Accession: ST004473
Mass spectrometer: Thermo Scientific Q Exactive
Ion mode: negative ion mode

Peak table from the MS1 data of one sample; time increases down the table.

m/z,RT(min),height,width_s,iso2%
758.968,17.33,3.3e5,3,-
442.964,17.33,2.2e5,17,-
741.982,17.33,1.7e5,3,-
682.938,17.33,1.7e5,4,-
411.253,17.33,1.6e5,19,-
226.028,17.33,1.5e5,10,-
770.949,17.34,2.6e5,8,-
120.020,17.34,2.2e5,2,-
210.000,17.34,2.1e5,10,-
545.480,17.34,2.1e5,6,-
492.006,17.34,1.9e5,8,-
942.940,17.34,1.8e5,6,-
197.049,17.34,1.6e5,8,-
155.032,17.34,1.2e5,7,-
659.953,17.35,4.1e5,10,-
692.939,17.35,3.7e5,18,-
602.977,17.35,2.6e5,10,-
560.978,17.35,2.2e5,6,-
340.990,17.35,2.0e5,9,-
443.996,17.35,1.5e5,4,-
750.938,17.35,7.4e4,4,-
950.928,17.36,3.5e5,19,-
561.975,17.36,3.1e5,10,-
525.469,17.36,2.8e5,17,-
534.981,17.36,2.7e5,3,-
722.950,17.36,2.6e5,10,-
563.956,17.36,2.1e5,8,-
860.938,17.36,2.0e5,11,-
804.952,17.36,1.9e5,6,-
891.025,17.36,1.7e5,3,-
410.721,17.36,1.5e5,19,-
362.982,17.36,1.5e5,6,-
604.958,17.36,1.4e5,9,-
331.000,17.37,3.9e5,27,-
428.014,17.37,2.8e5,23,-
181.088,17.37,2.6e5,6,-
650.014,17.37,2.4e5,6,-
828.989,17.37,1.8e5,4,-
886.962,17.37,1.6e5,8,-
212.091,17.37,8.7e4,5,-
223.058,17.37,8.7e4,8,-
742.958,17.37,3.5e5,7,-
796.958,17.37,3.3e5,7,-
628.966,17.37,3.3e5,15,-
592.977,17.37,2.8e5,5,-
486.007,17.37,2.8e5,20,-
263.148,17.37,2.5e5,20,-
396.972,17.37,2.4e5,8,-
660.455,17.37,2.0e5,6,-
314.969,17.37,1.9e5,5,-
365.964,17.37,1.7e5,8,-
140.987,17.37,1.3e5,3,-
307.003,17.37,1.3e5,5,-
328.001,17.37,8.3e4,3,-
741.956,17.38,3.3e5,12,-
845.967,17.38,2.9e5,9,-
166.994,17.38,2.5e5,7,-
711.470,17.38,2.3e5,7,-
124.002,17.38,2.2e5,6,-
852.951,17.38,1.9e5,10,-
686.962,17.38,1.8e5,4,-
224.999,17.39,4.1e5,37,-
615.953,17.39,2.6e5,7,-
410.003,17.39,2.0e5,7,-
135.045,17.39,1.6e5,4,-
292.003,17.39,8.8e4,3,-
292.011,17.39,8.2e4,9,-
607.472,17.40,4.1e5,19,-
344.813,17.40,2.8e5,4,-
180.932,17.40,2.3e5,4,-
665.485,17.40,1.7e5,5,-
774.942,17.41,4.1e5,12,-
468.708,17.41,3.7e5,5,-
856.945,17.41,3.7e5,9,-
676.965,17.41,3.7e5,13,-
903.506,17.41,3.6e5,10,-
554.015,17.41,3.4e5,23,-
956.488,17.41,3.4e5,4,-
968.468,17.41,2.8e5,11,-
905.009,17.41,2.8e5,10,-
660.955,17.41,2.6e5,7,-
734.440,17.41,2.4e5,6,-
566.972,17.41,1.9e5,5,-
199.170,17.41,1.6e5,4,-
430.983,17.41,1.4e5,7,-
342.979,17.42,4.0e5,33,-
413.003,17.42,2.6e5,12,-
659.980,17.42,2.6e5,7,-
746.986,17.42,2.0e5,13,-
582.968,17.42,1.9e5,7,-
823.985,17.42,1.7e5,11,-
724.984,17.42,1.6e5,8,-
222.982,17.42,1.3e5,4,-
815.943,17.43,3.9e5,7,-
781.002,17.43,3.5e5,4,-
868.925,17.43,3.5e5,21,-
730.477,17.43,3.2e5,3,-
792.984,17.43,2.7e5,5,-
717.995,17.43,2.7e5,11,-
390.001,17.43,2.5e5,3,-
728.020,17.43,2.3e5,2,-
846.943,17.43,1.9e5,4,-
656.461,17.43,1.8e5,3,-
599.456,17.44,3.9e5,7,-
511.026,17.44,3.7e5,11,-
782.957,17.44,3.3e5,9,-
562.971,17.44,3.1e5,12,-
604.516,17.44,3.1e5,6,-
472.037,17.44,3.0e5,7,-
705.986,17.44,2.9e5,8,-
813.015,17.44,2.3e5,3,-
824.961,17.44,2.1e5,18,-
171.027,17.44,2.0e5,9,-
722.962,17.44,2.0e5,4,-
203.033,17.44,1.6e5,17,-
157.087,17.44,9.7e4,4,-
587.964,17.45,4.3e5,4,-
664.984,17.45,3.9e5,8,-
939.446,17.45,3.9e5,4,-
710.968,17.45,2.9e5,4,-
636.018,17.45,2.7e5,7,-
603.972,17.45,2.6e5,7,-
804.951,17.45,2.1e5,4,-
658.500,17.45,2.1e5,8,-
642.981,17.45,2.0e5,10,-
569.934,17.45,2.0e5,5,-
427.301,17.45,1.8e5,7,-
495.006,17.45,1.6e5,11,-
469.351,17.46,4.1e5,15,-
636.494,17.46,3.7e5,17,-
633.979,17.46,3.1e5,6,-
756.040,17.46,2.7e5,4,-
751.970,17.46,2.4e5,6,-
307.003,17.46,1.5e5,9,-
717.967,17.47,3.6e5,7,-
144.024,17.47,3.6e5,25,-
344.810,17.47,3.5e5,19,-
944.507,17.47,2.8e5,5,-
550.617,17.47,2.6e5,10,-
619.452,17.47,2.0e5,8,-
120.020,17.47,1.8e5,4,-
140.009,17.47,1.4e5,12,-
575.434,17.47,9.2e4,5,-
891.024,17.48,4.3e5,6,-
850.024,17.48,4.3e5,10,-
494.995,17.48,4.2e5,24,-
700.954,17.48,4.0e5,18,-
768.522,17.48,3.9e5,8,-
493.492,17.48,3.7e5,4,-
966.959,17.48,3.5e5,17,-
635.963,17.48,3.4e5,9,-
551.975,17.48,3.1e5,5,-
758.968,17.48,3.0e5,11,-
811.978,17.48,2.9e5,6,-
857.445,17.48,2.8e5,8,-
619.020,17.48,2.7e5,13,-
644.974,17.48,2.5e5,9,-
715.983,17.48,2.2e5,3,-
118.969,17.48,2.2e5,6,-
905.987,17.48,2.0e5,7,-
487.001,17.48,7.9e4,3,-
955.987,17.49,4.1e5,10,-
751.984,17.49,3.6e5,11,-
697.956,17.49,3.5e5,4,-
938.947,17.49,3.3e5,13,-
225.027,17.49,3.0e5,12,-
898.447,17.49,2.9e5,6,-
674.980,17.49,2.7e5,10,-
897.497,17.49,2.3e5,12,-
932.026,17.49,2.3e5,7,-
141.235,17.49,1.9e5,5,-
623.969,17.49,1.8e5,7,-
172.958,17.49,1.8e5,7,-
226.028,17.49,1.8e5,6,-
682.963,17.49,1.3e5,4,-
894.452,17.49,9.6e4,4,-
629.467,17.49,9.3e4,4,-
909.925,17.50,1.9e5,8,-
140.799,17.50,1.6e5,4,-
650.013,17.50,1.5e5,5,-
967.968,17.51,4.2e5,8,-
838.043,17.51,3.3e5,6,-
563.013,17.51,2.8e5,7,-
942.998,17.51,2.4e5,9,-
554.040,17.51,2.3e5,6,-
701.023,17.51,2.0e5,3,-
374.006,17.51,1.6e5,8,-
141.967,17.52,4.4e5,5,-
554.991,17.52,3.9e5,21,-
224.015,17.52,3.5e5,19,-
769.023,17.52,2.2e5,6,-
727.962,17.52,2.0e5,5,-
607.973,17.52,2.0e5,2,-
478.975,17.52,1.9e5,5,-
374.014,17.52,1.8e5,4,-
426.737,17.52,1.7e5,16,-
500.964,17.52,1.6e5,8,-
305.856,17.52,1.5e5,9,-
616.998,17.52,4.2e5,13,-
979.948,17.52,3.8e5,3,-
